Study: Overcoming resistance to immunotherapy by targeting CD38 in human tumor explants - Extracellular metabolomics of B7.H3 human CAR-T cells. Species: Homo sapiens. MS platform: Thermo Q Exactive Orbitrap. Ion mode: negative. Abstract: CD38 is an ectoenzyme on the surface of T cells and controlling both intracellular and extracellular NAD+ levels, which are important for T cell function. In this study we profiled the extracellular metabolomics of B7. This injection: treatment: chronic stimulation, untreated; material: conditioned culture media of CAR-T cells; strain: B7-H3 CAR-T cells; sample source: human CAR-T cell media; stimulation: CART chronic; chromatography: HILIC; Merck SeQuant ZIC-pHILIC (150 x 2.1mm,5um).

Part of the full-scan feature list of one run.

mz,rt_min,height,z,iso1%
236.038,2.20,6.3e5,-,-
172.063,2.20,6.0e5,-,-
511.102,2.20,5.9e5,-,-
175.024,2.20,5.8e5,-,-
170.118,2.20,5.8e5,-,-
183.102,2.20,5.7e5,-,-
229.098,2.20,5.5e5,-,-
154.022,2.20,5.4e5,-,-
137.072,2.20,5.3e5,-,-
381.211,2.20,5.1e5,-,-
163.076,2.20,4.9e5,-,-
178.062,2.20,4.8e5,-,-
237.088,2.20,4.8e5,-,-
212.093,2.20,4.4e5,-,-
124.051,2.20,4.1e5,-,-
462.286,2.20,4.1e5,-,-
232.624,2.20,4.1e5,-,-
82.041,2.20,4.1e5,-,-
283.191,2.20,3.9e5,-,-
279.080,2.20,3.8e5,-,-
119.025,2.20,3.8e5,-,-
408.123,2.20,3.7e5,-,-
274.083,2.20,3.7e5,-,-
215.082,2.20,3.7e5,-,-
173.046,2.20,3.4e5,-,-
207.077,2.20,3.3e5,-,-
233.038,2.20,3.2e5,-,-
454.165,2.20,3.1e5,-,-
390.123,2.20,3.1e5,-,-
277.083,2.20,3.0e5,-,-
178.027,2.20,2.9e5,-,-
238.108,2.20,2.9e5,-,-
126.056,2.20,2.9e5,-,-
151.087,2.20,2.9e5,-,-
79.957,2.20,2.8e5,-,-
313.119,2.20,2.8e5,-,-
201.067,2.20,2.8e5,-,-
213.077,2.20,2.8e5,-,-
504.147,2.22,3.1e6,1,20
152.108,2.22,1.7e6,-,-
213.124,2.22,1.3e6,-,-
473.204,2.22,1.2e6,1,28
149.061,2.22,8.6e5,-,-
588.177,2.22,7.2e5,-,-
477.118,2.22,6.7e5,-,-
230.639,2.22,4.3e5,-,-
178.051,2.22,4.0e5,-,-
151.984,2.22,3.7e5,-,-
96.970,2.22,3.7e5,-,-
276.099,2.22,3.7e5,-,-
339.156,2.22,3.1e5,-,-
427.218,2.22,3.0e5,-,-
207.012,2.22,2.8e5,-,-
202.108,2.24,2.7e6,1,10
236.092,2.24,1.4e6,-,-
135.049,2.24,3.3e5,-,-
317.114,2.24,3.1e5,-,-
131.036,2.27,1.2e6,-,-
159.067,2.27,1.1e6,-,-
129.050,2.27,7.3e5,-,-
105.046,2.27,4.4e5,-,-
226.017,2.31,1.9e6,-,-
391.081,2.31,8.9e5,-,-
407.076,2.31,6.3e5,-,-
129.061,2.33,9.3e5,-,-
138.056,2.33,7.3e5,-,-
135.062,2.33,5.8e5,-,-
136.053,2.33,5.1e5,-,-
135.061,2.33,4.2e5,-,-
122.025,2.33,4.1e5,-,-
137.060,2.33,2.8e5,-,-
132.056,2.35,2.2e6,-,-
144.045,2.35,1.1e6,-,-
171.067,2.35,9.8e5,-,-
253.046,2.37,1.0e6,1,12
232.064,2.37,5.6e5,-,-
133.040,2.37,5.0e5,-,-
115.003,2.37,3.9e5,-,-
108.045,2.37,3.4e5,-,-
149.035,2.39,3.0e6,1,10
475.110,2.39,2.7e6,1,26
107.061,2.39,2.1e6,1,7
176.071,2.39,2.0e6,1,13
259.033,2.39,8.0e5,-,-
145.014,2.39,6.7e5,-,-
491.105,2.39,6.7e5,1,23
150.043,2.41,9.9e5,-,-
137.108,2.41,8.5e5,-,-
152.035,2.41,6.2e5,-,-
229.023,2.41,3.5e5,-,-
112.985,2.43,1.7e6,-,-
199.007,2.43,1.4e6,-,-
191.082,2.43,3.5e5,-,-
139.051,2.47,7.7e5,-,-
125.024,2.48,3.1e6,1,7
174.056,2.48,1.5e6,1,11
167.046,2.48,5.5e5,-,-
135.045,2.48,3.1e5,-,-
123.056,2.50,2.5e6,-,-
116.907,2.50,1.7e6,-,-
160.897,2.50,7.3e5,-,-
118.904,2.52,1.9e6,-,-
149.001,2.52,1.7e6,-,-
162.894,2.52,7.8e5,-,-
120.901,2.52,5.8e5,-,-
228.033,2.54,6.3e5,-,-
113.024,2.54,5.9e5,-,-
184.098,2.54,5.3e5,-,-
184.025,2.54,4.7e5,-,-
138.019,2.54,3.7e5,-,-
182.082,2.56,4.8e5,-,-
137.024,2.56,3.5e5,-,-
171.012,2.58,2.3e6,1,10
132.056,2.58,1.1e6,-,-
74.991,2.58,6.0e5,-,-
206.082,2.58,3.9e5,-,-
92.021,2.60,7.3e5,-,-
93.001,2.60,4.2e5,-,-
198.954,2.62,5.3e5,-,-
241.073,2.64,6.2e5,-,-
172.098,2.64,3.6e5,-,-
194.905,2.64,3.1e5,-,-
239.019,2.66,7.4e5,1,15
165.055,2.68,7.0e5,-,-
169.014,2.68,2.9e5,-,-
132.056,2.70,2.5e6,-,-
145.052,2.70,2.5e6,-,-
129.019,2.70,2.0e6,1,6
163.062,2.70,1.8e6,-,-
121.052,2.70,1.7e6,-,-
100.985,2.70,1.4e6,-,-
131.036,2.70,1.3e6,-,-
171.067,2.70,1.2e6,-,-
148.051,2.70,1.2e6,-,-
136.051,2.70,9.1e5,-,-
157.052,2.70,9.1e5,-,-
122.036,2.70,8.5e5,-,-
232.924,2.70,8.3e5,-,-
159.067,2.70,8.1e5,-,-
179.046,2.70,7.2e5,-,-
133.052,2.70,7.0e5,-,-
175.062,2.70,7.0e5,-,-
130.041,2.70,6.5e5,-,-
118.041,2.70,6.4e5,-,-
134.036,2.70,6.3e5,-,-
83.014,2.70,5.7e5,-,-
150.067,2.70,5.5e5,-,-
147.067,2.70,5.4e5,-,-
186.078,2.70,5.2e5,-,-
189.078,2.70,4.6e5,-,-
162.067,2.70,4.4e5,-,-
90.010,2.70,4.1e5,-,-
173.082,2.70,3.9e5,-,-
225.089,2.70,3.8e5,-,-
122.967,2.70,3.6e5,-,-
216.089,2.70,3.4e5,-,-
153.103,2.70,3.4e5,-,-
355.064,2.70,3.2e5,-,-
214.073,2.70,3.0e5,-,-
131.071,2.72,1.2e6,-,-
162.960,2.72,8.2e5,-,-
74.025,2.72,7.9e5,-,-
393.041,2.72,5.2e5,1,16
214.048,2.72,5.0e5,-,-
228.931,2.72,4.1e5,-,-
169.062,2.72,3.6e5,-,-
151.040,2.72,3.2e5,-,-
197.009,2.72,3.1e5,-,-
154.998,2.77,8.5e5,-,-
321.091,2.79,4.3e5,1,23
192.058,2.79,3.0e5,-,-
154.051,2.81,1.5e6,-,-
181.062,2.81,1.4e6,1,10
220.065,2.81,7.7e5,-,-
217.035,2.81,6.3e5,-,-
209.093,2.81,4.3e5,-,-
155.035,2.83,3.3e6,1,7
158.082,2.83,2.3e6,1,8
109.040,2.83,1.5e6,-,-
132.056,2.83,1.2e6,-,-
153.067,2.83,1.2e6,1,9
84.009,2.83,8.1e5,-,-
211.072,2.83,8.0e5,1,11
171.067,2.83,6.7e5,-,-
163.051,2.83,6.6e5,-,-
163.062,2.83,6.1e5,-,-
212.056,2.83,5.6e5,-,-
232.924,2.83,5.6e5,-,-
204.051,2.83,3.6e5,-,-
139.007,2.85,2.1e6,-,-
226.018,2.85,1.8e6,-,-
242.012,2.85,1.1e6,1,11
121.052,2.85,7.4e5,-,-
193.062,2.85,7.1e5,-,-
175.062,2.85,4.5e5,-,-
144.030,2.87,1.4e6,-,-
105.019,2.87,8.3e5,-,-
148.051,2.87,5.8e5,-,-
133.052,2.87,4.9e5,-,-
241.119,2.87,3.9e5,-,-
